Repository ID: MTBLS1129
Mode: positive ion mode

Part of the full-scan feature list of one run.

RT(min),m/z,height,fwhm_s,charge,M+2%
5.53,218.151,5.2e3,2,-,-
5.53,126.992,5.7e3,8,-,-
5.54,531.266,6.9e3,3,1,-
5.54,459.378,7.5e3,3,1,-
5.54,256.171,5.7e3,2,-,-
5.55,272.200,1.9e4,3,1,-
5.58,455.384,1.1e4,3,1,-
5.58,165.047,6.1e3,32,-,-
5.58,126.994,5.1e3,2,-,-
5.59,312.289,7.5e3,3,1,-
5.59,282.907,4.5e3,6,-,-
5.60,126.990,5.7e3,4,-,-
5.60,761.586,4.9e3,21,-,-
5.60,542.323,4.5e3,3,-,-
5.60,426.259,6.7e3,3,-,-
5.61,382.316,1.7e4,3,1,-
5.61,175.132,7.9e3,3,-,-
5.61,236.999,5.9e3,8,-,-
5.62,282.281,4.8e3,4,-,-
5.62,490.291,1.6e4,3,1,-
5.62,468.527,5.9e3,2,-,-
5.62,396.308,5.5e3,3,-,-
5.63,552.262,9.7e3,3,1,-
5.63,262.637,6.6e3,3,-,-
5.63,295.606,6.3e3,3,-,-
5.63,177.955,5.0e3,3,-,-
5.63,262.640,7.5e3,3,-,-
5.63,229.139,4.6e3,7,-,-
5.64,605.550,4.8e3,21,-,-
5.64,758.576,4.6e3,3,-,-
5.64,282.907,4.4e3,4,-,-
5.65,263.201,5.7e3,3,-,-
5.65,350.253,5.4e3,6,1,-
5.65,399.770,4.6e3,32,2,-
5.66,452.276,7.5e3,3,1,-
5.66,311.256,4.6e3,3,-,-
5.66,518.325,2.6e4,3,1,6
5.66,500.276,1.6e4,3,1,-
5.66,272.933,8.8e3,18,-,-
5.66,290.946,4.5e3,24,-,-
5.67,278.641,8.2e3,3,-,-
5.68,228.270,1.5e4,2,-,-
5.68,290.638,1.2e4,3,-,-
5.68,516.308,4.5e3,5,1,-
5.69,266.638,1.2e4,4,2,-
5.69,73.532,4.9e3,124,-,-
5.69,325.196,5.4e3,4,1,-
5.70,266.284,5.6e3,2,1,-
5.70,126.993,5.4e3,2,-,-
5.70,284.292,1.7e4,3,-,-
5.70,241.175,4.4e3,3,-,-
5.71,322.270,2.3e4,3,1,-
5.71,264.268,8.6e3,3,-,-
5.71,252.269,9.6e3,3,1,-
5.73,232.927,7.5e3,13,-,-
5.73,278.638,4.7e3,3,-,-
5.73,225.911,4.4e3,12,-,-
5.74,149.060,9.0e3,3,-,-
5.74,519.329,4.5e3,3,1,-
5.74,416.337,3.2e4,3,1,4
5.74,272.936,8.7e3,3,-,-
5.75,126.994,5.2e3,4,-,-
5.75,185.115,7.4e3,36,-,-
5.76,282.903,4.6e3,2,-,-
5.76,399.767,4.5e3,9,2,-
5.77,242.282,6.3e3,5,-,-
5.77,454.326,4.5e3,3,-,-
5.77,410.265,1.9e4,3,1,8
5.77,447.181,1.3e4,3,-,-
5.77,474.255,1.0e4,3,1,-
5.77,434.267,8.1e3,3,1,-
5.77,311.258,6.9e3,3,1,-
5.77,237.002,5.6e3,4,-,-
5.78,245.615,1.1e4,3,2,-
5.78,490.222,8.9e3,3,-,-
5.79,236.999,5.7e3,3,-,-
5.80,308.615,1.2e4,5,2,-
5.80,494.549,2.7e4,3,1,-
5.80,578.277,2.2e4,4,1,7
5.80,258.650,9.7e3,4,1,-
5.80,275.644,8.3e3,4,2,-
5.80,595.267,7.9e3,5,1,-
5.80,476.311,6.1e3,5,-,-
5.81,304.300,2.2e4,3,1,-
5.81,300.629,5.0e3,6,-,-
5.83,255.193,2.6e4,3,-,-
5.83,482.323,1.7e4,3,1,-
5.83,260.638,4.6e3,3,-,-
5.83,256.302,6.5e3,3,-,-
5.83,126.990,5.1e3,10,-,-
5.84,277.236,8.9e3,3,-,-
5.84,322.294,7.4e3,3,1,-
5.85,343.245,2.7e4,3,1,-
5.85,321.263,1.6e4,3,-,-
5.86,302.305,2.5e4,3,1,-
5.86,511.157,1.4e4,4,1,6
5.86,325.197,9.5e3,3,1,-
5.86,527.130,9.2e3,3,1,-
5.86,284.295,7.2e3,3,-,-
5.87,415.351,1.3e4,3,1,-
5.88,478.291,1.9e4,3,1,-
5.88,337.273,9.5e3,6,1,-
5.88,659.248,4.4e3,5,1,-
5.89,231.907,6.6e3,28,-,-
5.90,502.293,1.9e4,8,1,-
5.90,361.273,1.1e4,5,1,-
5.90,330.125,4.6e3,4,-,-
5.90,568.340,1.2e4,3,1,-
5.91,542.322,2.6e4,3,1,-
5.91,604.292,1.1e4,3,1,-
5.91,520.570,7.7e3,2,-,-
5.91,321.623,7.5e3,3,-,-
5.91,271.660,6.8e3,3,-,-
5.91,319.193,6.7e3,3,-,-
5.91,621.284,4.9e3,3,1,-
5.91,240.099,6.2e3,3,-,-
5.92,442.353,1.6e4,3,1,-
5.92,544.339,3.3e4,3,1,-
5.93,81.521,2.5e4,118,-,-
5.93,291.650,9.8e3,3,2,-
5.93,291.196,9.2e3,3,-,-
5.93,125.083,4.6e3,3,-,-
5.93,440.276,6.5e3,3,-,-
5.93,371.269,4.7e3,2,-,-
5.94,229.139,4.4e3,5,-,-
5.95,605.547,5.0e3,11,-,-
5.95,269.643,6.9e3,3,2,-
5.95,302.615,5.9e3,3,-,-
5.95,125.086,4.6e3,9,-,-
5.96,504.306,1.8e4,5,1,-
5.96,482.546,6.9e3,2,-,-
5.96,388.325,4.9e3,3,-,-
5.96,301.217,4.9e3,3,-,-
5.96,505.304,4.4e3,4,-,-
5.96,255.945,1.1e4,8,-,-
5.96,388.316,5.3e3,3,1,-
5.97,786.597,6.4e3,33,1,38
5.97,165.048,5.2e3,12,-,-
5.98,302.214,1.0e4,4,1,-
5.98,303.648,3.2e4,3,2,-
5.98,652.298,5.0e3,4,-,-
5.98,236.999,5.0e3,4,-,-
5.99,473.199,2.6e4,3,1,-
5.99,516.241,1.5e4,3,1,-
5.99,460.280,1.1e4,4,1,-
5.99,497.196,9.2e3,3,1,-
5.99,524.275,7.1e3,3,-,-
5.99,540.240,5.6e3,2,-,-
5.99,652.290,5.0e3,4,-,-
5.99,258.623,2.1e4,3,-,-
5.99,500.272,2.0e4,3,1,-
5.99,337.273,1.8e4,4,1,9
5.99,314.305,1.7e4,3,1,-
5.99,457.402,1.1e4,3,1,-
5.99,478.518,7.0e3,2,-,-
6.00,455.186,8.8e3,4,-,-
6.00,635.251,7.4e3,5,1,-
6.00,591.320,6.3e3,4,-,-
6.01,479.184,1.1e4,4,-,-
6.01,579.291,9.6e3,5,1,-
6.01,518.289,9.3e3,3,2,-
6.01,530.295,6.1e3,3,2,-
6.01,606.297,6.1e3,4,-,-
6.01,508.344,4.9e3,3,1,-
6.01,298.042,3.6e4,1,-,-
6.01,188.917,1.5e4,2,-,-
6.02,321.628,3.6e4,3,2,-
6.02,483.249,3.0e4,3,-,-
6.02,542.558,2.9e4,2,-,-
6.02,627.296,2.3e4,3,1,14
6.02,292.147,1.4e4,3,-,-
6.02,588.313,1.0e4,4,1,-
6.02,319.194,9.4e3,3,1,-
6.02,266.284,7.6e3,2,-,-
6.02,240.099,7.3e3,3,-,-
6.02,283.657,5.5e3,3,-,-
6.02,544.576,5.5e3,2,-,-
6.02,321.622,3.3e4,4,2,-
6.02,621.285,3.2e4,4,1,-
6.02,330.124,3.0e4,4,2,-
6.02,643.280,2.6e4,4,1,20
6.02,459.355,1.8e4,3,-,-
6.02,521.990,1.5e4,2,-,-
6.02,361.273,1.3e4,5,1,-
6.02,551.311,1.2e4,3,-,-
6.02,589.792,1.1e4,3,1,-
6.02,550.302,7.3e3,3,2,-
6.02,582.299,7.1e3,3,-,-
6.02,531.323,7.0e3,3,2,-
6.02,349.101,6.3e3,6,2,-
6.02,581.800,5.7e3,3,1,-
6.02,327.079,5.7e3,4,1,-
6.02,279.951,5.7e3,2,-,-
6.02,626.274,5.6e3,3,-,-
6.02,372.531,5.0e3,3,-,-
6.02,308.623,4.4e3,4,-,-
6.03,659.248,2.5e4,6,1,7
6.03,313.634,1.4e4,4,2,-
6.03,364.320,4.7e3,2,1,-
6.04,436.282,2.3e4,5,1,-
